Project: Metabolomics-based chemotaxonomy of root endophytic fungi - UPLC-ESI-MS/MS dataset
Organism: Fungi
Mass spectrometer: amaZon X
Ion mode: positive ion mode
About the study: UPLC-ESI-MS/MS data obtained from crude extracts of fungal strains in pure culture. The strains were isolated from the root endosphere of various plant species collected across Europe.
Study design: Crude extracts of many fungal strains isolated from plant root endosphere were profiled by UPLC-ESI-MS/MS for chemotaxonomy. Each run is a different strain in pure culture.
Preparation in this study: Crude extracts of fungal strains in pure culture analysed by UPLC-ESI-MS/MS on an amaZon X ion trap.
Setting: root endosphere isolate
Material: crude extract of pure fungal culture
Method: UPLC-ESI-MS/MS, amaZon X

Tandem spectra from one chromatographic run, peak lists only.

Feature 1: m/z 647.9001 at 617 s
strong (>30%): 289.0841 416.0914 487.0859 559.2368 630.1984
medium (5-30%): 232.9942 382.9695 388.1621 417.0786 560.2722

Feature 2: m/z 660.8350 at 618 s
strong (>30%): 246.9990 289.0825 363.0879 414.0609 499.0966 506.1542 642.2769 643.3254
medium (5-30%): 345.0875 501.1805

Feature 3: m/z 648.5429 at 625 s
strong (>30%): 232.9637 289.0569 398.0740 416.0968 487.1045 559.1538 602.3324 630.2963
medium (5-30%): 629.3105 631.3350

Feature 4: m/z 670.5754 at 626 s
strong (>30%): 527.2002 528.2732
medium (5-30%): 408.8911 410.1219 456.1162 456.9498 481.2195 526.1948 654.4075 655.2719

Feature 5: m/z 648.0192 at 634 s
strong (>30%): 232.9333 289.0965 363.1487 416.1262 487.1284 506.1951 559.2208 566.0740 628.2303 630.2714

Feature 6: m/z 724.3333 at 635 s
strong (>30%): 580.1210 705.3828 706.3051
medium (5-30%): 311.1171 562.0466 581.1675 583.2588 642.1215 707.0936 707.2984

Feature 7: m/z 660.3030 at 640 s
strong (>30%): 459.0471
medium (5-30%): 261.1159 289.0689 414.0403 481.0625 499.1127 640.8972 641.3519 642.2610 643.2444

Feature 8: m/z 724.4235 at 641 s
strong (>30%): 330.0098 563.2498 580.1064 641.2332 641.4595 643.1275 688.1182 705.3644 706.2583 707.3307

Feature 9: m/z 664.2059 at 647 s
strong (>30%): 481.0829 495.1154 523.3659 582.2233 583.2048 607.2938 608.3090 609.2720 627.1672 645.4641

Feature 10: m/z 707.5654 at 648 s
strong (>30%): 295.8545 350.2405 391.2112 662.3087 663.3820 688.2023 688.4885 689.2469 690.3767 691.3918

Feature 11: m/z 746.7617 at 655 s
strong (>30%): 729.3899 730.3500
medium (5-30%): 366.9725 546.9840 547.1959 555.2065 664.2908 665.2410 678.2838 729.0546

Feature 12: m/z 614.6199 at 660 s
strong (>30%): 415.0653 597.3074
medium (5-30%): 177.0010 314.9491 415.9659 509.2936 596.4177 598.2659
weak (<5%): 221.0341 553.0790

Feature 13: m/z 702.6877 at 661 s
strong (>30%): 314.8553 617.3601 620.9852 647.6785 683.4496 684.3004 685.3195 686.3766
medium (5-30%): 654.8561 682.7445

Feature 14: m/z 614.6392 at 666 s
strong (>30%): 530.9650 532.9589 596.2539 597.3226
medium (5-30%): 238.8347 341.8458 396.8655 415.0424 595.2418 598.2982

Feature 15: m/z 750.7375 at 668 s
strong (>30%): 340.9204 386.9948 580.2816 581.1034 613.2828 629.0220 715.3287 731.4395 733.3724 737.2093

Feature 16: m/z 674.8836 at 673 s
strong (>30%): 232.9753 317.1584 391.1300 442.1169 656.3584 657.3418
medium (5-30%): 373.1141 513.1833 534.2562 628.2986

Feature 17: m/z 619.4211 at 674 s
strong (>30%): 499.1909
medium (5-30%): 500.1852 539.1969
weak (<5%): 501.2195 540.2415

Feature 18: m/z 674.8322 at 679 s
strong (>30%): 317.2387 442.1082 459.9854 656.1795
medium (5-30%): 415.0442 444.0824 459.0594 595.1985 638.2374 658.4949

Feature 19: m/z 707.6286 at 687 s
strong (>30%): 587.3183 588.3041
medium (5-30%): 315.0276 424.0532 458.2104 481.0832 482.0939 565.3157 684.3969 688.3923

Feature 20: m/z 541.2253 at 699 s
strong (>30%): 523.1835 524.2556
medium (5-30%): 315.0917 332.9024 396.9959 458.6996 459.0090 459.7865 460.1077 523.3562

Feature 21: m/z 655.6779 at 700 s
strong (>30%): 375.0917 393.0924
medium (5-30%): 313.1809 325.0020 376.0847 377.1111 394.0839 427.9233 637.2697 638.1793

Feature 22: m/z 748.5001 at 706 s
strong (>30%): 464.1288 467.0153 509.8717 510.0504 547.1093 576.1268 665.1094 702.2752 729.3302 731.3554

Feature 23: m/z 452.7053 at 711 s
strong (>30%): 312.2163
medium (5-30%): 184.1920 310.1537 313.2151
weak (<5%): 311.2363

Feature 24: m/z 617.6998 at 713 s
strong (>30%): 313.1174 335.0223 361.0405 499.1559 601.2563
medium (5-30%): 305.0947 485.1575 575.5856 598.3220 599.2085

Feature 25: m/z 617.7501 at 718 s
strong (>30%): 212.8419 318.9577 320.8843 412.1781 500.1469 508.3030 537.0862 598.4395 598.5908 616.0769

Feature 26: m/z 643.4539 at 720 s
strong (>30%): 367.9518 560.0733 560.9998 580.9927 624.4087 625.2818
medium (5-30%): 345.0249 419.0566 528.1473 539.1160

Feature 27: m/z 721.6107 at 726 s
strong (>30%): 397.1038 398.1434
medium (5-30%): 415.0132 578.1469 635.3198 638.0007 638.3987 639.9973 676.3372 703.3872

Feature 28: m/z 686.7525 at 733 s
strong (>30%): 669.3108
medium (5-30%): 280.8970 343.9610 458.9920 516.3046 581.3545 617.5352 629.0218 669.4733 670.2495

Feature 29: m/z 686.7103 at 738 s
strong (>30%): 617.5099 618.4637 619.4738 626.2250 641.3295 647.5561 651.2870 668.4470 669.3742 670.4233

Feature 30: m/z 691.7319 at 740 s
strong (>30%): 410.1492 550.4613 571.3032 609.2634 610.9744 645.2233 672.2236 673.2033 673.4231 675.3112
